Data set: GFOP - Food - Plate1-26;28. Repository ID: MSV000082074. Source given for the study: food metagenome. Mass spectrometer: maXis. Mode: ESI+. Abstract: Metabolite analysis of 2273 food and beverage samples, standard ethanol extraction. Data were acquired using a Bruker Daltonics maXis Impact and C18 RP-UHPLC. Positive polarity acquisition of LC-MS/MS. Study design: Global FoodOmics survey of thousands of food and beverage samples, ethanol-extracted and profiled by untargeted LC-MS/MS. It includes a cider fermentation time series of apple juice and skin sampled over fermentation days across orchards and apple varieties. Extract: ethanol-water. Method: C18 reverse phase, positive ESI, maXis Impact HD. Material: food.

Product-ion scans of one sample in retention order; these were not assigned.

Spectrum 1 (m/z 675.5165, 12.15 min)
m/z            интенсивность
=============================
127.0340       6
211.2035       6
293.2073       8
393.2640       12
549.4879       16
571.4683       18
572.4635       6
587.4663       6
673.4980       18
675.5173       100

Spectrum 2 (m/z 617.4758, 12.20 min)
m/z            интенсивность
=============================
264.2659       10
313.2375       5
353.2708       7
507.4463       14
508.4509       5
529.4288       7
540.0164       6
615.4991       11
615.5935       5
617.4755       100

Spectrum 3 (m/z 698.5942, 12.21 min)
m/z            интенсивность
=============================
321.2397       68
383.3156       100
384.3206       22
411.3487       27
425.3255       39
426.3270       14
447.3114       57
587.4649       20
593.5162       23
615.4966       45

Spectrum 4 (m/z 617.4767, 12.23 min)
m/z            интенсивность
=============================
264.2680       5
313.2371       8
395.3123       5
507.4485       6
521.4570       8
540.0040       11
615.4996       13
615.5488       5
615.5862       8
617.4755       100

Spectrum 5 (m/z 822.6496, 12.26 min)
m/z            интенсивность
=============================
184.0733       4
822.6408       100

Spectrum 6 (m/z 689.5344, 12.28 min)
m/z            интенсивность
=============================
307.2214       4
321.2429       7
369.3008       5
601.4807       7
686.4491       6
686.8031       3
687.1377       5
687.4616       5
687.5261       6
689.5329       100

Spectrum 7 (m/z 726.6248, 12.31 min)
m/z            интенсивность
=============================
319.2237       48
321.2403       100
322.2432       17
409.3316       68
411.3462       32
425.3329       19
447.3074       50
473.3234       25
619.5291       20
641.5162       36

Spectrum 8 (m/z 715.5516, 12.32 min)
m/z            интенсивность
=============================
135.0023       5
319.2286       7
577.4748       5
713.3602       5
715.5520       100

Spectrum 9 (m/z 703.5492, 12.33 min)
m/z            интенсивность
=============================
293.2093       6
321.2405       16
323.2550       3
383.3158       7
411.3439       3
447.3098       6
615.4970       7
616.5009       4
701.5351       4
703.5496       100

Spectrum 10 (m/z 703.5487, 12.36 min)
m/z            интенсивность
=============================
293.2072       3
321.2415       13
383.3163       7
411.3488       6
447.3090       7
449.3177       3
615.4973       6
616.5018       3
701.5405       4
703.5490       100

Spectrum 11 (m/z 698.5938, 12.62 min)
m/z            интенсивность
=============================
109.1016       14
283.1913       12
321.2429       56
383.3163       100
384.3208       36
425.3280       16
447.3083       45
593.5178       18
615.4971       40
631.4901       16

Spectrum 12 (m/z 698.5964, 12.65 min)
m/z            интенсивность
=============================
239.2388       24
321.2393       78
383.3191       100
384.3221       34
405.2973       18
447.3136       31
575.5015       18
593.5149       45
615.4998       51
632.4967       19

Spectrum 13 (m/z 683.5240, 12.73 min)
m/z            интенсивность
=============================
355.2876       3
379.2877       3
383.3154       7
405.3057       4
427.2813       5
573.4930       6
595.4625       4
617.5045       4
619.4900       3
683.5251       100

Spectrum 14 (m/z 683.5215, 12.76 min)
m/z            интенсивность
=============================
383.3141       8
405.2962       14
427.2825       5
549.4930       4
573.4820       10
574.4889       5
595.4781       5
596.4853       4
617.5094       4
683.5230       100

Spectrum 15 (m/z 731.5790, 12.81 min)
m/z            интенсивность
=============================
293.2097       4
319.2250       4
321.2393       6
411.3429       3
475.3394       9
476.3438       3
597.4843       3
615.4901       6
729.5626       44
731.5792       100

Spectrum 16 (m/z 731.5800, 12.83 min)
m/z            интенсивность
=============================
293.2097       6
319.2224       3
321.2432       14
322.2447       3
411.3464       4
475.3413       6
615.4940       5
616.4900       2
729.5664       33
731.5791       100

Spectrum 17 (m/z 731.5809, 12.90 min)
m/z            интенсивность
=============================
293.2083       6
321.2421       11
411.3502       3
439.3880       2
447.3102       3
475.3391       4
587.4672       2
615.4991       3
729.5637       11
731.5824       100

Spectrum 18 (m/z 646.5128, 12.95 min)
m/z            интенсивность
=============================
341.2660       9
355.2767       8
363.2530       6
381.3009       8
409.3282       7
535.4756       23
557.4578       18
643.5249       15
644.5325       11
646.5151       100

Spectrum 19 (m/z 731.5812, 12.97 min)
m/z            интенсивность
=============================
293.2122       3
321.2404       12
322.2498       2
411.3462       5
447.3091       3
475.3388       2
615.4993       4
643.5258       3
729.5682       9
731.5809       100

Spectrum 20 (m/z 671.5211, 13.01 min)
m/z            интенсивность
=============================
369.3001       8
370.3038       5
391.2842       5
407.3153       7
429.2972       6
561.4827       7
583.4711       6
605.5181       8
669.4321       10
671.5223       100

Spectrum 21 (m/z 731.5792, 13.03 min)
m/z            интенсивность
=============================
293.2086       4
321.2414       14
323.2571       4
411.3456       6
447.3084       6
448.3131       3
475.3401       5
615.4948       3
729.5663       12
731.5809       100

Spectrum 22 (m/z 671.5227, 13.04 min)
m/z            интенсивность
=============================
369.3022       5
391.2849       3
407.3160       3
429.2946       4
561.4945       6
583.4686       4
605.5136       11
668.4073       4
669.4257       6
671.5212       100

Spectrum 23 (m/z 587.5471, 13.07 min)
m/z            интенсивность
=============================
587.3654       1
587.3988       1
587.5494       100

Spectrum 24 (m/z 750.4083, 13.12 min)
m/z            интенсивность
=============================
184.0738       9
437.3679       3
709.3812       100
710.3845       42
711.3829       46
712.3832       17
713.3855       3
747.5773       2
